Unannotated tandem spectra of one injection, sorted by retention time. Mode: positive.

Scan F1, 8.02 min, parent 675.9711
MZ           rel_int
-------------------------
87.050       13
99.086       25
103.044      33
108.091      23
115.077      15
117.096      100
133.089      26
157.109      18
157.129      26
175.138      67
186.128      26
233.178      32
255.159      17
267.147      13
291.219      13
313.203      24
331.212      16
347.172      15
389.255      30
405.209      17
447.301      19
463.252      21
521.294      23
579.329      16
637.385      27
649.431      22
672.451      39
672.935      14

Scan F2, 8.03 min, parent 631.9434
MZ           rel_int
-------------------------
87.050       40
89.065       22
99.086       23
103.044      44
108.090      22
115.078      19
117.096      100
118.098      17
133.090      32
157.127      47
175.136      92
176.142      19
186.131      23
233.178      73
291.218      23
313.201      22
317.163      18
375.202      22
389.257      20
433.249      31
447.293      24
491.283      41
505.337      18
549.329      49
550.324      22
605.406      26
605.913      17
607.365      32

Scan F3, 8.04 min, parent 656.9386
MZ           rel_int
-------------------------
87.049       45
99.085       48
103.044      34
115.079      22
117.096      100
157.108      43
172.094      26
175.137      74
205.110      21
233.178      48
255.163      18
303.145      18
313.203      32
331.212      32
361.185      41
371.252      20
389.248      38
419.225      52
447.293      35
477.266      59
505.335      24
535.312      58
593.352      44
627.421      31
627.927      29
651.392      82
652.399      27
655.419      19

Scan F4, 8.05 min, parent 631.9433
MZ           rel_int
-------------------------
87.050       28
89.065       16
99.086       32
101.099      15
103.044      43
108.091      27
115.080      34
117.096      100
157.112      23
157.127      46
161.085      18
175.137      81
186.129      21
233.177      37
255.159      14
291.220      17
313.203      22
331.215      15
375.203      27
389.253      34
429.284      14
433.243      24
447.295      19
491.286      31
549.321      25
605.406      20
605.912      24
607.365      27

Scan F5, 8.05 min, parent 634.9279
MZ           rel_int
-------------------------
87.049       50
99.085       32
103.044      34
108.092      26
115.081      27
117.096      89
157.109      38
157.123      34
161.086      33
175.137      100
186.124      26
233.178      44
291.221      22
313.201      25
317.164      21
371.239      24
375.200      39
389.254      41
433.242      45
434.251      22
447.297      28
487.330      21
491.285      56
549.322      56
605.408      37
605.911      22
607.370      43
631.451      17

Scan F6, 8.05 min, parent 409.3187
MZ           rel_int
-------------------------
95.091       7
96.094       5
107.087      4
109.106      4
113.005      9
119.090      8
121.107      4
123.085      4
123.119      6
133.105      4
145.106      4
151.080      100
152.084      8
161.137      6
169.029      5
175.153      4
177.096      4
189.098      5
191.111      27
192.115      4
203.106      4
203.186      11
205.126      11

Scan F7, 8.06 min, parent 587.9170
MZ           rel_int
-------------------------
81.077       6
89.066       24
115.083      6
117.097      24
131.076      40
133.090      22
175.137      26
177.115      12
189.116      8
193.118      6
233.178      8
371.233      13
385.218      9
389.257      10
403.232      10
404.243      5
447.298      15
505.331      6
554.375      100
554.883      35
555.378      21
563.379      7
585.371      9

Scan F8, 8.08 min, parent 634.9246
MZ           rel_int
-------------------------
87.052       33
99.084       18
103.045      47
115.080      18
117.096      100
157.109      20
157.124      21
161.084      15
175.139      28
186.129      18
219.127      19
233.179      36
255.161      24
313.198      25
331.213      24
371.244      14
375.201      38
376.204      13
389.253      28
433.245      50
447.295      31
491.286      35
492.285      13
549.328      44
605.406      24
605.899      21
607.367      31
608.366      25

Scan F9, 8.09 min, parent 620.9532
MZ           rel_int
-------------------------
81.076       22
87.050       20
97.070       19
99.086       16
103.043      56
115.081      29
117.096      100
131.075      27
157.129      19
161.085      25
175.136      32
233.174      27
375.200      43
389.256      17
433.245      48
434.239      17
477.989      29
491.287      40
505.338      15
540.003      46
549.330      28
550.350      15
558.023      21
607.366      35
617.424      21
618.409      21
618.438      24
619.382      63

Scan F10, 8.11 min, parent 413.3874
MZ           rel_int
-------------------------
135.123      3
149.100      100
150.105      9
151.080      28
163.116      4
175.115      9
188.118      5
189.090      4
189.130      42
190.135      9
191.111      13
201.167      4
203.148      5
205.125      4

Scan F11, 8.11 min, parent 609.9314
MZ           rel_int
-------------------------
99.086       23
108.090      15
115.079      26
117.060      34
117.096      100
118.099      12
157.127      36
175.098      12
175.136      46
176.139      14
184.077      22
186.128      15
233.141      13
233.176      33
273.136      12
279.238      14
291.218      18
313.198      14
331.175      17
331.204      12
389.221      31
429.286      14
447.261      40
505.299      54
563.336      29
583.393      30
583.899      30
606.416      19

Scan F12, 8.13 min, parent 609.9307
MZ           rel_int
-------------------------
81.077       14
87.049       18
99.086       33
108.091      19
115.079      30
117.059      37
117.096      100
137.111      27
157.104      18
157.124      26
175.102      14
175.137      69
186.125      15
233.183      43
279.234      18
313.203      18
314.204      15
331.175      29
331.211      31
389.217      54
389.255      18
429.284      17
447.254      58
505.299      66
563.345      31
564.341      16
583.395      69
583.894      41

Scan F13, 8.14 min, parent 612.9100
MZ           rel_int
-------------------------
87.050       20
99.085       26
115.082      26
117.057      44
117.096      100
118.100      19
157.107      35
157.129      35
175.137      86
186.126      32
255.160      32
261.224      18
313.207      38
314.203      17
331.179      19
331.205      27
371.244      19
389.216      57
389.256      42
447.260      59
487.326      17
505.296      69
506.300      20
563.343      32
583.397      79
583.895      58
611.355      20
611.408      19

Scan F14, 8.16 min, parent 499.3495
MZ           rel_int
-------------------------
149.137      1
481.332      2
482.343      1
497.276      2
497.358      6
499.342      100

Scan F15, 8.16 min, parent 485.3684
MZ           rel_int
-------------------------
321.279      100
322.283      22
482.368      8
483.343      14
483.381      34

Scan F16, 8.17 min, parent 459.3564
MZ           rel_int
-------------------------
97.106       6
109.106      4
121.106      4
123.123      8
133.108      3
137.101      4
149.102      12
149.137      3
161.138      4
163.116      6
163.154      3
165.096      100
166.100      12
175.119      3
177.095      11
187.153      3
191.110      14
192.117      3
201.131      3
203.112      6
205.126      22
206.126      3
232.147      3
413.345      3
419.126      4
441.335      6
457.276      6
457.353      26

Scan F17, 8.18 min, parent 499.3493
MZ           rel_int
-------------------------
115.078      21
481.329      23
482.337      19
496.293      18
497.269      18
497.329      85
497.359      100

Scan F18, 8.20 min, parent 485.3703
MZ           rel_int
-------------------------
321.282      13
399.323      7
482.264      3
482.372      12
483.383      100
485.369      14

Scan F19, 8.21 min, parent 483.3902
MZ           rel_int
-------------------------
223.070      7
321.280      24
331.262      10
395.286      8
399.328      18
480.312      10
481.263      28
481.366      100

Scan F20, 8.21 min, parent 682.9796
MZ           rel_int
-------------------------
87.050       21
99.087       27
103.045      45
108.091      20
115.081      28
117.096      100
118.101      14
137.112      19
147.070      24
157.108      12
157.129      27
175.137      85
186.129      26
205.111      22
233.179      51
291.221      20
313.201      14
331.209      15
361.184      14
371.244      22
389.255      29
419.225      29
477.270      24
535.310      27
593.357      27
651.395      24
652.391      17
679.460      22

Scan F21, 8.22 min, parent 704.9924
MZ           rel_int
-------------------------
87.049       19
99.086       24
101.100      16
103.044      37
108.092      15
115.080      31
117.096      100
157.124      17
175.139      68
186.129      23
233.177      40
291.219      16
313.203      21
347.160      15
389.254      29
405.211      36
447.299      23
463.251      30
521.297      18
579.342      27
637.383      32
638.379      19
678.463      16
695.422      22
696.426      18
701.473      48
701.965      21
702.476      15

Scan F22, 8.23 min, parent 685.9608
MZ           rel_int
-------------------------
87.051       36
99.084       28
103.045      32
115.082      19
117.096      100
147.068      28
157.114      39
157.125      41
175.137      74
186.128      39
205.111      28
233.178      37
255.158      22
291.220      21
313.202      35
331.212      29
361.185      24
389.253      54
419.227      40
420.232      16
447.295      34
477.269      52
505.334      19
535.309      65
593.352      51
651.395      61
652.398      18
656.452      20

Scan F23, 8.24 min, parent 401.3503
MZ           rel_int
-------------------------
81.075       10
95.091       13
97.070       66
107.091      7
109.070      100
109.107      10
110.073      13
121.106      10
123.086      18
133.105      6
135.121      8
145.104      6
147.121      9
149.138      15
159.122      9
161.137      11
163.117      11
163.152      7
175.154      7
177.133      15
213.168      7
253.199      7
271.208      8
299.239      17
365.322      15
383.334      39
384.335      11
401.345      43

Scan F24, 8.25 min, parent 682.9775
MZ           rel_int
-------------------------
87.048       15
99.086       34
103.043      30
108.091      16
115.079      25
117.096      100
137.112      15
147.071      16
157.109      31
175.137      78
186.128      31
205.109      16
233.177      28
313.196      19
331.210      13
361.186      13
389.254      29
419.227      39
447.298      13
477.274      23
505.335      15
535.306      29
593.354      30
651.393      33
679.461      40
679.956      14
680.523      14
681.473      12

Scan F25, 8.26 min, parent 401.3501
MZ           rel_int
-------------------------
81.076       7
95.091       10
97.070       65
98.073       6
107.090      7
109.070      100
109.106      9
110.073      9
119.091      7
121.106      9
123.085      17
123.121      6
133.106      8
135.122      10
145.106      5
147.121      9
149.137      8
159.122      8
161.137      7
163.117      5
175.152      6
177.131      8
271.208      6
299.239      13
365.324      7
383.333      23
384.336      6
401.344      30

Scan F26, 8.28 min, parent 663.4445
MZ           rel_int
-------------------------
99.085       25
103.043      47
115.078      25
117.096      100
131.074      14
157.107      30
157.127      21
161.086      18
175.136      68
186.131      37
233.178      44
291.217      17
313.203      32
317.162      15
331.213      18
371.244      14
375.201      32
376.197      14
389.251      38
433.239      36
447.293      21
491.283      40
505.336      18
549.327      37
607.365      52
608.369      18
634.433      19
661.462      38

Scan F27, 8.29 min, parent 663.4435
MZ           rel_int
-------------------------
81.039       19
99.087       28
103.044      42
115.080      20
117.096      100
131.077      16
157.108      16
157.123      20
175.137      84
176.138      17
186.129      30
233.179      25
255.161      30
313.197      28
331.217      23
375.204      54
389.249      30
391.234      14
433.244      49
447.292      32
491.291      35
506.341      15
549.325      44
550.347      17
607.366      37
621.418      18
634.410      17
661.463      35

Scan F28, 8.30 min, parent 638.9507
MZ           rel_int
-------------------------
81.034       12
87.050       20
99.085       12
108.093      24
115.081      28
117.060      41
117.096      100
131.077      17
157.126      46
175.103      15
175.137      74
186.127      14
215.149      12
233.175      46
313.200      17
331.211      21
389.218      18
389.252      19
429.278      12
447.262      23
505.300      32
563.342      27
612.422      20
612.927      17
621.376      15
621.409      28
637.450      22

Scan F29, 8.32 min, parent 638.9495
MZ           rel_int
-------------------------
87.049       25
99.086       24
101.100      13
108.090      18
115.080      30
117.059      58
117.096      100
157.127      33
175.104      26
175.137      83
186.126      17
233.141      13
233.180      27
255.162      17
291.217      12
313.166      15
313.200      16
389.219      36
447.261      29
447.296      24
505.300      36
545.369      13
563.345      34
612.415      42
612.921      28
613.422      15
621.381      33
635.427      15

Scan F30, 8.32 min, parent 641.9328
MZ           rel_int
-------------------------
99.084       15
115.080      15
117.060      37
117.096      100
118.099      14
133.091      11
157.106      19
157.128      22
175.136      46
186.128      13
233.179      49
313.201      15
331.173      19
331.213      19
371.207      10
371.241      18
389.217      43
389.253      39
447.261      43
448.256      15
505.303      34
506.307      15
563.341      31
564.347      16
612.416      44
612.920      29
621.379      41
622.386      19

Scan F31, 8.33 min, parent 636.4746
MZ           rel_int
-------------------------
81.036       14
87.050       12
99.085       27
108.090      14
115.081      19
117.059      32
117.095      100
133.090      14
157.107      21
157.128      23
175.102      14
175.137      76
186.110      12
233.177      37
255.157      12
313.205      16
331.176      17
331.209      22
389.216      25
389.254      29
447.263      40
505.300      37
545.350      10
563.344      30
612.401      13
621.389      30
634.425      97
634.930      41

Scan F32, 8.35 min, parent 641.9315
MZ           rel_int
-------------------------
89.066       18
99.087       28
117.060      38
117.095      100
133.093      19
157.106      20
157.126      34
159.145      19
175.101      22
175.137      73
215.147      27
233.142      18
233.177      39
313.202      44
331.175      47
331.211      30
371.246      36
389.218      48
389.254      54
447.258      54
447.292      46
505.304      52
506.300      26
563.341      65
612.412      73
612.919      32
613.426      19
621.385      60

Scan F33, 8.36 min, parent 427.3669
MZ           rel_int
-------------------------
83.091       6
93.071       4
95.091       8
121.106      4
123.124      3
135.084      4
137.101      9
139.082      4
149.100      16
149.142      4
163.115      6
164.118      4
165.094      100
166.099      18
176.082      4
177.095      13
191.113      14
203.109      10
205.126      22
206.129      4
217.124      8
218.133      4
219.140      8
231.143      6

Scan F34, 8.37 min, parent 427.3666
MZ           rel_int
-------------------------
95.093       5
97.106       4
109.108      5
123.126      4
135.084      5
135.122      4
137.100      4
139.079      4
147.122      3
149.102      21
149.140      5
151.077      4
163.078      3
163.114      8
165.095      100
166.098      10
175.115      6
177.094      13
177.131      4
189.096      4
191.109      22
203.108      6
203.148      4
204.117      5
205.124      12
213.131      4
231.142      4
427.366      8

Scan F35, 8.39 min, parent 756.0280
MZ           rel_int
-------------------------
99.086       38
103.041      21
108.090      20
115.079      29
117.096      100
133.089      22
147.070      14
157.107      16
157.128      42
158.080      15
175.137      76
186.129      32
233.178      43
235.117      16
291.219      18
333.158      14
389.257      30
391.199      13
447.291      26
449.237      19
505.331      14
565.317      17
623.366      33
681.401      18
739.447      21
752.503      52
753.005      25
753.497      16

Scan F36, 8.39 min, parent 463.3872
MZ           rel_int
-------------------------
97.107       4
137.101      3
149.101      10
163.115      9
165.095      100
166.097      12
175.116      3
177.096      11
177.136      5
187.118      5
189.097      4
191.113      14
201.132      6
203.111      13
205.126      26
219.141      8
231.141      8
233.156      4
275.206      4
301.218      3
331.265      4
427.359      22
428.358      6

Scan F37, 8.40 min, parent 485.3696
MZ           rel_int
-------------------------
482.388      28
483.387      100

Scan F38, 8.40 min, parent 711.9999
MZ           rel_int
-------------------------
99.085       39
103.044      26
108.091      19
115.080      22
117.096      100
137.113      16
147.071      16
157.109      25
157.126      38
175.139      69
176.143      13
186.129      29
205.112      12
233.178      45
291.218      19
313.202      18
361.185      24
389.252      25
419.228      27
447.297      30
477.266      18
505.331      21
535.310      22
593.350      22
651.391      25
652.393      13
709.435      26
710.441      12

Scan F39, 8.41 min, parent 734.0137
MZ           rel_int
-------------------------
87.049       26
99.086       33
103.044      35
108.092      26
115.080      36
117.096      100
118.099      14
133.089      22
157.110      26
157.126      28
175.136      71
176.141      15
186.127      26
191.098      12
215.151      17
233.180      49
331.211      14
347.169      13
389.254      22
405.215      24
447.296      20
463.260      24
505.331      21
521.294      17
579.332      18
637.378      17
695.414      17
730.496      26

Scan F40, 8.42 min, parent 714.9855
MZ           rel_int
-------------------------
87.050       30
99.086       31
103.044      29
108.090      15
115.081      24
117.096      100
147.070      17
157.108      32
157.126      34
175.137      68
186.126      22
233.180      22
303.145      17
313.204      20
331.209      17
361.189      27
371.244      18
389.256      44
419.227      40
447.295      29
477.266      35
505.329      22
535.305      37
593.348      38
651.393      32
685.475      14
709.437      42
710.435      22

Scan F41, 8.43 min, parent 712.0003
MZ           rel_int
-------------------------
99.086       33
103.044      30
108.092      30
115.080      25
117.097      100
137.112      16
157.109      22
157.127      44
175.138      69
176.142      13
186.128      25
205.109      20
215.152      13
233.179      48
255.161      13
291.218      17
331.211      19
361.184      22
389.254      21
419.229      24
447.297      26
477.268      30
505.337      13
535.313      27
593.352      31
651.395      31
708.475      18
709.437      29

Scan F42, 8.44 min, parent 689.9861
MZ           rel_int
-------------------------
87.050       20
99.086       25
103.044      36
108.091      42
115.078      17
117.096      100
118.099      12
137.112      22
157.109      30
157.126      28
161.086      22
175.138      75
186.127      21
233.180      42
291.220      16
331.208      12
371.242      13
375.203      20
389.253      38
433.245      22
447.296      35
487.328      12
491.282      28
549.327      23
607.366      36
608.371      12
663.452      13
665.409      24

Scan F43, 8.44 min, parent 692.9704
MZ           rel_int
-------------------------
87.050       22
99.086       33
103.044      39
108.092      27
115.081      22
117.096      100
157.110      30
157.126      35
161.084      17
175.137      99
186.129      41
233.179      24
291.222      16
313.204      30
331.214      40
375.203      41
389.251      57
433.239      47
447.292      43
491.283      49
505.339      16
549.323      46
563.381      18
607.373      51
608.368      15
663.448      28
663.954      18
665.408      44

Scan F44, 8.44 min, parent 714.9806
MZ           rel_int
-------------------------
99.084       20
103.046      25
108.091      20
115.080      26
117.096      100
157.108      21
157.126      27
172.095      19
175.137      93
186.127      30
205.110      22
233.180      38
313.201      29
331.213      31
361.186      29
389.257      46
419.227      39
447.296      39
477.268      46
505.338      17
506.341      17
535.307      35
593.356      50
594.355      16
621.416      21
651.397      46
652.391      19
709.436      51

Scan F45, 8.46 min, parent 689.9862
MZ           rel_int
-------------------------
87.050       15
99.086       24
103.044      33
108.090      18
115.081      36
117.096      100
133.091      14
157.108      21
157.127      30
161.086      26
175.136      68
177.115      13
186.127      26
233.178      44
291.220      14
317.159      14
331.213      17
375.205      23
389.251      38
433.244      32
447.296      22
491.283      25
505.334      18
549.329      21
563.379      21
607.370      24
665.412      31
666.409      17

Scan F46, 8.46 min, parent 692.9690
MZ           rel_int
-------------------------
59.057       14
87.050       20
99.085       25
103.043      40
115.081      24
117.096      100
157.108      16
157.125      27
161.085      26
175.138      55
186.127      17
233.178      40
313.201      27
317.159      18
331.208      14
375.200      34
389.253      40
433.241      48
447.293      40
491.286      47
505.337      25
549.327      29
607.369      31
608.375      19
637.415      14
663.444      27
665.409      58
666.411      17

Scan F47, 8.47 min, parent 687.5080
MZ           rel_int
-------------------------
99.085       23
103.045      16
108.089      25
115.080      37
117.095      81
157.106      20
157.126      25
175.139      77
179.100      13
186.128      13
233.178      36
255.162      13
291.218      14
313.205      14
331.214      17
375.206      14
389.253      18
433.242      39
447.301      17
491.287      25
505.337      16
549.322      16
607.370      27
665.404      23
666.409      12
684.440      13
685.461      100
685.966      81

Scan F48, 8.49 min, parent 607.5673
MZ           rel_int
-------------------------
109.106      10
117.095      8
121.106      8
123.121      10
135.121      12
137.138      9
147.121      5
149.137      14
151.154      6
163.153      12
175.149      8
177.168      6
179.183      7
189.167      13
191.183      7
203.183      11
205.198      12
215.185      8
217.199      9
243.213      10
257.229      15
259.244      7
285.261      18
287.276      6
369.355      100
370.357      35
371.362      6
389.254      6

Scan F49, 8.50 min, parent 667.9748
MZ           rel_int
-------------------------
81.038       19
87.049       34
99.084       51
108.091      41
115.079      27
117.060      37
117.096      90
157.109      23
157.129      41
175.137      100
186.113      18
186.129      27
233.178      58
313.196      14
331.198      16
389.216      24
389.255      39
447.256      35
447.300      18
448.265      15
505.301      45
563.355      20
621.388      23
641.438      17
664.760      15
665.105      19
665.426      18
665.492      17

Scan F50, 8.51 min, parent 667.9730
MZ           rel_int
-------------------------
99.085       25
115.081      24
117.059      28
117.096      100
157.108      31
157.127      43
175.101      28
175.136      84
176.140      20
186.129      34
233.177      41
255.163      17
291.221      22
331.212      27
389.216      29
389.250      40
447.259      42
447.289      35
505.303      25
505.336      34
563.345      36
621.388      36
641.435      40
641.940      27
664.764      35
665.101      34
665.431      34
665.768      19

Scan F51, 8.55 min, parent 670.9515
MZ           rel_int
-------------------------
87.050       16
99.086       20
115.081      23
117.059      56
117.096      100
157.113      19
157.126      28
175.108      16
175.136      45
186.129      18
233.179      30
313.201      21
331.172      18
331.210      26
371.210      15
389.219      39
389.252      39
447.261      44
447.293      43
448.262      21
505.304      25
505.331      26
506.305      16
563.340      46
564.345      18
621.385      33
641.446      23
641.941      24

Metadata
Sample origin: Mus musculus
MS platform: impact
Sample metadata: latitude and longitude as deposited: 32.84 N, 117.26 W; time: day 10 post-infection; health: healthy; treatment: uninfected control; material: feces; method: LC-MS C18 positive ESI, maXis Impact; infection phase: post; extract: 50% methanol
Keywords: Chagas, fecal, Trypanosoma cruzi
